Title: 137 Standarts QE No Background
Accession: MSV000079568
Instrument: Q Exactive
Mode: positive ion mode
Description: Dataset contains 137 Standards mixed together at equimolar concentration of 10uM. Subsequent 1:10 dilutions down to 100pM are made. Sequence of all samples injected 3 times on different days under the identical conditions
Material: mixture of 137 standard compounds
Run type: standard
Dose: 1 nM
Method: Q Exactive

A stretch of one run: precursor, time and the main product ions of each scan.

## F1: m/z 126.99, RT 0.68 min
[79.055, 3%];[80.946, 26%];[81.035, 3%];[81.071, 27%];[84.960, 31%];[85.066, 12%];[85.964, 12%];[86.004, 4%];[88.969, 18%];[98.956, 14%];[107.001, 8%];[109.029, 3%];[109.065, 11%];[109.102, 22%];[112.972, 10%];[114.987, 3%];[116.006, 18%];[116.966, 100%]

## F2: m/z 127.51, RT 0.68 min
[76.999, 28%];[80.946, 20%];[81.071, 50%];[82.015, 25%];[83.086, 23%];[84.960, 28%];[85.066, 19%];[86.004, 33%];[86.956, 10%];[86.993, 26%];[100.025, 34%];[105.004, 26%];[107.000, 36%];[109.065, 22%];[109.102, 45%];[112.971, 9%];[116.006, 85%];[116.966, 100%]

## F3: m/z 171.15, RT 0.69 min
[83.086, 7%];[86.974, 2%];[89.072, 48%];[103.940, 7%];[111.044, 2%];[111.969, 2%];[116.967, 4%];[121.950, 4%];[125.096, 1%];[126.956, 27%];[130.982, 5%];[141.971, 2%];[142.982, 7%];[144.966, 7%];[144.998, 4%];[146.994, 5%];[147.966, 2%];[171.149, 100%]

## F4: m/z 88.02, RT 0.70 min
[76.999, 40%];[77.989, 5%];[79.022, 9%];[86.004, 100%]

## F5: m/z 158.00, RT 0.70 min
[78.998, 12%];[79.022, 14%];[80.022, 2%];[80.025, 8%];[97.008, 27%];[106.992, 91%];[111.969, 5%];[113.964, 4%];[125.003, 100%];[132.979, 3%];[134.975, 4%];[158.003, 4%]

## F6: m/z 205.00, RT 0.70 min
[80.946, 2%];[116.967, 14%];[130.982, 45%];[144.998, 62%];[149.024, 14%];[162.954, 3%];[174.954, 6%];[176.970, 17%];[183.872, 3%];[190.985, 100%];[192.965, 40%];[205.001, 17%]

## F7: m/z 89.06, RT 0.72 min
[76.999, 11%];[77.999, 31%];[86.004, 21%];[87.005, 100%]

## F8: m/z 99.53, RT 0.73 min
[76.999, 33%];[77.999, 2%];[79.000, 6%];[79.018, 6%];[79.022, 5%];[79.055, 11%];[80.946, 9%];[81.071, 56%];[83.086, 12%];[86.004, 70%];[87.005, 9%];[88.005, 100%];[95.009, 19%];[97.010, 33%]

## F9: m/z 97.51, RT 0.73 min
[76.999, 48%];[79.022, 10%];[86.004, 100%];[90.948, 7%];[95.009, 26%]

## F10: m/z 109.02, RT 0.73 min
[76.999, 47%];[79.055, 9%];[81.034, 44%];[81.071, 53%];[82.074, 6%];[86.004, 100%];[91.055, 5%];[95.009, 22%]

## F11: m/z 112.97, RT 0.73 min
[80.946, 99%];[85.029, 6%];[85.065, 24%];[90.948, 7%];[95.013, 12%];[95.050, 76%];[95.086, 100%];[98.956, 36%];[109.024, 6%];[112.972, 12%]

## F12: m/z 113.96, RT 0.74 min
[79.055, 5%];[90.948, 100%];[91.058, 6%];[108.959, 5%]

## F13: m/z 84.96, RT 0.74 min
[82.932, 1%];[84.960, 100%]

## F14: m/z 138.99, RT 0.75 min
[79.022, 5%];[79.950, 27%];[83.050, 6%];[84.960, 2%];[93.070, 6%];[95.086, 2%];[97.960, 13%];[114.971, 9%];[115.970, 100%];[116.972, 9%];[121.029, 21%];[121.102, 4%];[128.987, 12%];[138.986, 72%]

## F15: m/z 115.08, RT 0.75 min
[79.055, 7%];[82.943, 4%];[90.948, 8%];[91.948, 6%];[97.029, 5%];[97.065, 100%];[97.102, 4%]

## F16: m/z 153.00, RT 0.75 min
[82.934, 10%];[83.050, 6%];[93.070, 5%];[95.050, 5%];[97.065, 7%];[107.086, 5%];[109.102, 6%];[114.971, 5%];[115.970, 14%];[118.955, 5%];[121.029, 7%];[128.987, 4%];[129.986, 100%];[130.017, 7%];[135.117, 6%];[141.970, 8%];[147.957, 6%];[153.002, 15%]

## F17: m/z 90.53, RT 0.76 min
[75.998, 3%];[79.019, 65%];[87.005, 6%];[88.005, 100%];[88.024, 22%]

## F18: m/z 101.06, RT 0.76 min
[80.030, 2%];[82.012, 23%];[82.942, 3%];[83.050, 100%];[83.086, 4%];[87.002, 6%];[89.003, 16%];[98.008, 4%];[101.060, 50%]

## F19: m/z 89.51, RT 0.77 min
[75.497, 6%];[77.999, 25%];[87.005, 100%];[87.507, 2%]

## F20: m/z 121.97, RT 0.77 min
[80.946, 80%];[98.956, 22%];[116.967, 100%]

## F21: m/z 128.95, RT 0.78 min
[83.050, 5%];[83.086, 20%];[87.945, 4%];[88.969, 15%];[93.071, 1%];[96.009, 1%];[97.001, 1%];[100.953, 1%];[101.060, 1%];[105.956, 2%];[111.045, 1%];[111.081, 12%];[114.972, 4%];[128.951, 100%]

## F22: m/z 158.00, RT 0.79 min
[78.998, 13%];[97.008, 23%];[102.092, 6%];[106.992, 83%];[125.003, 100%];[158.003, 4%]

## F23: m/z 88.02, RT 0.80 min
[75.091, 3%];[76.007, 3%];[76.999, 49%];[77.989, 4%];[79.018, 6%];[79.022, 3%];[80.042, 3%];[86.004, 100%];[88.023, 15%]

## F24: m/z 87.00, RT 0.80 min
[77.999, 100%]

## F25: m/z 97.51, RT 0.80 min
[76.998, 49%];[77.003, 9%];[79.022, 6%];[79.055, 8%];[79.949, 7%];[86.004, 100%];[86.008, 35%];[88.953, 12%];[90.948, 23%];[95.009, 26%]

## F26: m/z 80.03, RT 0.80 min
[76.999, 100%]

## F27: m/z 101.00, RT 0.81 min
[82.012, 22%];[82.943, 4%];[83.050, 100%];[83.086, 4%];[89.003, 6%];[91.017, 3%];[98.008, 5%]

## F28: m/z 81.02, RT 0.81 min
[79.019, 3%];[79.055, 11%];[81.018, 100%]

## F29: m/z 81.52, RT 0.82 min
[79.019, 77%];[79.055, 100%]

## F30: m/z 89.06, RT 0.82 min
[76.999, 4%];[78.000, 23%];[86.003, 8%];[87.005, 100%];[89.060, 2%]

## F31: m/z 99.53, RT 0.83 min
[76.999, 21%];[79.000, 8%];[79.018, 8%];[79.055, 11%];[80.946, 17%];[81.071, 69%];[83.086, 17%];[86.004, 45%];[87.005, 10%];[88.005, 100%];[90.948, 3%];[95.009, 13%];[97.010, 34%]

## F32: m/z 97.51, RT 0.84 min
[76.998, 60%];[78.950, 8%];[79.022, 6%];[79.055, 13%];[79.950, 10%];[86.004, 100%];[86.008, 54%];[88.953, 9%];[90.948, 37%];[95.010, 29%]

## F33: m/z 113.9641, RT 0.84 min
[79.055, 5%];[90.948, 100%];[91.058, 8%];[96.081, 4%];[108.959, 9%];[113.964, 44%]

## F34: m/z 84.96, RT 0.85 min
[84.960, 100%];[85.029, 22%];[85.065, 11%]

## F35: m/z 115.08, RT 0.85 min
[79.055, 7%];[87.045, 7%];[88.969, 4%];[90.948, 5%];[91.949, 6%];[95.018, 3%];[97.029, 5%];[97.065, 100%];[97.101, 3%];[98.102, 3%]

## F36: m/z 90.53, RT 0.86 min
[79.019, 62%];[87.005, 5%];[88.005, 100%];[88.024, 30%]

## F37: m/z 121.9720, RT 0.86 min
[80.946, 78%];[98.956, 22%];[116.967, 100%]

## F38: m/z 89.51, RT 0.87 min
[75.497, 7%];[77.999, 25%];[87.005, 100%];[87.506, 3%]

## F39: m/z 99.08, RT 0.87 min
[78.000, 21%];[79.019, 11%];[79.055, 16%];[80.946, 50%];[81.071, 88%];[87.005, 100%];[88.005, 76%];[90.948, 12%];[96.010, 2%];[97.010, 25%];[99.081, 29%]

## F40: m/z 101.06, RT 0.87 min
[82.012, 12%];[82.943, 3%];[83.050, 100%];[83.086, 4%];[84.089, 2%];[89.002, 15%];[90.001, 3%];[101.060, 43%]

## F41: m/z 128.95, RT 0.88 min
[83.050, 5%];[83.086, 26%];[87.945, 5%];[88.969, 14%];[93.071, 2%];[101.060, 1%];[103.944, 1%];[105.955, 2%];[109.097, 1%];[111.081, 15%];[118.967, 1%];[123.966, 1%];[126.090, 1%];[128.951, 100%]

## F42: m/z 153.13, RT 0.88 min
[82.934, 14%];[83.050, 8%];[93.070, 7%];[95.050, 3%];[95.086, 8%];[97.065, 10%];[107.086, 9%];[109.102, 10%];[115.970, 13%];[118.955, 6%];[121.029, 9%];[129.986, 100%];[130.017, 11%];[130.982, 3%];[135.117, 10%];[141.970, 10%];[147.958, 6%];[153.127, 22%]

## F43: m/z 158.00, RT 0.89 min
[78.998, 14%];[97.008, 27%];[102.092, 4%];[106.992, 93%];[111.969, 2%];[125.003, 100%];[158.003, 5%]

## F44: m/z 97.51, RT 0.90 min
[76.998, 66%];[77.003, 15%];[78.950, 8%];[79.055, 37%];[79.950, 40%];[86.004, 70%];[86.007, 100%];[88.953, 16%];[90.948, 56%];[95.010, 39%]

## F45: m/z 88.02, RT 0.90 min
[76.999, 53%];[79.018, 7%];[79.023, 8%];[82.882, 6%];[86.004, 100%];[86.008, 32%];[88.022, 22%]

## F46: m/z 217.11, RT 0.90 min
[84.961, 7%];[89.060, 10%];[101.060, 9%];[111.045, 42%];[129.054, 8%];[155.070, 84%];[173.081, 100%];[193.947, 36%]

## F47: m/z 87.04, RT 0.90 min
[77.999, 100%];[81.025, 48%];[85.007, 43%]

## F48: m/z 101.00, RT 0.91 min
[82.012, 10%];[82.943, 3%];[83.050, 100%];[83.086, 4%];[84.089, 2%];[87.002, 4%];[89.003, 17%];[90.001, 3%];[98.008, 8%];[101.004, 8%]

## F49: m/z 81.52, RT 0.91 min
[79.019, 63%];[79.055, 100%]

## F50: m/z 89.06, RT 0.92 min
[76.999, 3%];[77.999, 27%];[86.004, 5%];[87.005, 100%]

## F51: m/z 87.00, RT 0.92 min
[77.999, 100%]

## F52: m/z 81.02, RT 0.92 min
[79.019, 2%];[79.055, 13%];[81.018, 100%]

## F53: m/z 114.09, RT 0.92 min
[79.055, 5%];[90.948, 100%];[91.058, 6%];[108.959, 5%];[114.092, 95%]

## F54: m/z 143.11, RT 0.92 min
[81.071, 20%];[83.086, 44%];[85.066, 11%];[90.948, 21%];[97.066, 36%];[97.102, 75%];[101.951, 23%];[102.014, 10%];[113.964, 53%];[114.966, 91%];[116.967, 23%];[117.966, 26%];[118.963, 16%];[120.024, 100%];[125.097, 36%];[128.951, 45%];[132.978, 40%];[143.107, 41%]

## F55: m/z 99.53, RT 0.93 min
[76.999, 15%];[78.999, 3%];[79.018, 10%];[79.055, 12%];[80.946, 21%];[81.071, 59%];[81.945, 2%];[83.086, 9%];[86.004, 27%];[87.005, 12%];[88.005, 100%];[90.948, 2%];[95.009, 6%];[97.010, 35%]

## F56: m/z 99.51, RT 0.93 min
[76.999, 18%];[78.999, 7%];[79.019, 8%];[79.055, 15%];[80.946, 23%];[81.071, 83%];[81.946, 3%];[83.086, 14%];[86.004, 30%];[87.005, 13%];[88.005, 100%];[95.010, 9%];[97.010, 28%]

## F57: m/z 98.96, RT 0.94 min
[77.999, 15%];[79.055, 8%];[80.946, 33%];[81.071, 38%];[87.005, 100%];[88.005, 12%];[90.948, 10%];[96.010, 7%];[97.010, 4%];[98.956, 8%]

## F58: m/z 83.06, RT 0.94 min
[80.035, 100%];[81.034, 22%];[83.061, 87%]

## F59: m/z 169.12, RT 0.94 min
[81.071, 9%];[93.070, 11%];[95.086, 12%];[107.060, 2%];[107.086, 100%];[109.102, 15%];[116.967, 5%];[117.966, 5%];[123.081, 5%];[123.117, 16%];[130.150, 2%];[133.102, 4%];[140.983, 8%];[144.998, 3%];[145.998, 14%];[151.112, 43%];[169.122, 16%]

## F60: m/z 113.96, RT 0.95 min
[79.055, 4%];[86.061, 2%];[90.948, 100%];[91.058, 6%];[96.082, 3%];[108.958, 7%]

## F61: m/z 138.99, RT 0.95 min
[79.950, 26%];[83.050, 3%];[93.071, 4%];[95.086, 2%];[97.960, 11%];[114.971, 3%];[115.970, 100%];[116.973, 5%];[121.029, 10%];[121.102, 3%];[128.987, 4%];[138.986, 71%]

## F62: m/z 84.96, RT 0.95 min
[79.384, 1%];[82.477, 1%];[84.960, 100%]

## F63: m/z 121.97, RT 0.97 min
[80.946, 76%];[98.956, 22%];[116.967, 100%]

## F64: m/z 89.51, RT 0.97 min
[75.497, 6%];[77.999, 30%];[87.005, 100%];[87.506, 3%]

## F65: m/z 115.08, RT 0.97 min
[78.951, 3%];[79.055, 12%];[82.942, 2%];[90.948, 5%];[91.949, 6%];[97.029, 4%];[97.065, 100%];[111.097, 3%]

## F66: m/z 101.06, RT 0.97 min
[82.012, 4%];[82.943, 4%];[83.050, 100%];[83.086, 2%];[89.003, 15%];[98.008, 4%];[101.060, 45%]

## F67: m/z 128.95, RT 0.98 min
[82.942, 1%];[83.050, 5%];[83.086, 21%];[87.945, 6%];[88.969, 17%];[92.031, 1%];[93.070, 2%];[101.060, 2%];[105.955, 5%];[106.980, 1%];[111.081, 20%];[114.972, 2%];[118.968, 2%];[123.966, 1%];[128.951, 100%]

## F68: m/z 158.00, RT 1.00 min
[78.998, 14%];[97.008, 28%];[106.992, 86%];[111.969, 4%];[125.003, 100%];[158.003, 4%]

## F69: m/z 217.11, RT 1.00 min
[83.050, 6%];[101.060, 12%];[111.044, 52%];[129.070, 12%];[130.032, 12%];[155.070, 92%];[173.081, 100%];[193.947, 41%];[206.936, 7%]

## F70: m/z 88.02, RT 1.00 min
[76.999, 61%];[79.018, 36%];[81.009, 8%];[86.004, 100%];[86.008, 57%];[88.022, 45%]

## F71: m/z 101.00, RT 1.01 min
[82.012, 8%];[82.943, 3%];[83.050, 100%];[83.086, 3%];[84.089, 2%];[89.003, 13%];[90.001, 2%];[98.008, 6%];[101.004, 3%]

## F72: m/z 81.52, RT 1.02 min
[79.019, 100%];[79.055, 82%]

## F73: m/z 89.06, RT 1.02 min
[76.999, 3%];[77.999, 21%];[86.004, 4%];[87.005, 100%]

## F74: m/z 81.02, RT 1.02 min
[79.019, 2%];[79.055, 18%];[81.018, 100%]
